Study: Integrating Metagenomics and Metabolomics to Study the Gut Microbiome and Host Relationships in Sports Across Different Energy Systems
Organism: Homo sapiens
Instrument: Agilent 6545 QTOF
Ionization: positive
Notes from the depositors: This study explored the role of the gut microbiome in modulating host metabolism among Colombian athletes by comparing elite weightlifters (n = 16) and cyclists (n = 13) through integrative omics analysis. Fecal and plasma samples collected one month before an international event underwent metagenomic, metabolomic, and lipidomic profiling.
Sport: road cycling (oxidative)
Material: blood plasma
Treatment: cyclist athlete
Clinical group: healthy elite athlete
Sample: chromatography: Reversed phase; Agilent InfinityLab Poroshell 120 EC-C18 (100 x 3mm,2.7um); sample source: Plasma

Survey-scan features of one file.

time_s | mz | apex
1078 | 811.530 | 4.5e3
1078 | 789.673 | 3.5e3
1078 | 149.875 | 2.8e3
1078 | 117.091 | 2.7e3
1079 | 59.930 | 4.7e3
1079 | 86.941 | 3.0e3
1079 | 148.867 | 2.4e3
1079 | 748.615 | 2.3e3
1079 | 324.791 | 2.2e3
1079 | 599.506 | 2.2e3
1079 | 868.513 | 1.8e3
1079 | 802.543 | 1.8e3
1079 | 824.647 | 1.5e3
1080 | 84.946 | 5.6e3
1080 | 773.650 | 2.6e3
1080 | 502.330 | 2.5e3
1080 | 923.496 | 2.5e3
1080 | 75.962 | 2.3e3
1080 | 326.787 | 2.2e3
1080 | 1033.431 | 1.7e3
1081 | 864.490 | 3.6e3
1081 | 361.168 | 2.6e3
1081 | 820.569 | 2.3e3
1081 | 504.344 | 2.1e3
1081 | 62.929 | 1.9e3
1081 | 108.943 | 1.5e3
1082 | 98.982 | 5.8e3
1082 | 87.937 | 5.2e3
1082 | 115.964 | 3.5e3
1082 | 807.626 | 2.3e3
1082 | 901.486 | 2.0e3
1083 | 593.443 | 6.6e3
1083 | 118.967 | 4.4e3
1083 | 799.032 | 3.5e3
1083 | 74.938 | 3.5e3
1083 | 526.329 | 1.9e3
1083 | 841.492 | 1.5e3
1083 | 708.544 | 1.4e3
1084 | 925.504 | 1.4e3
1085 | 812.539 | 2.6e3
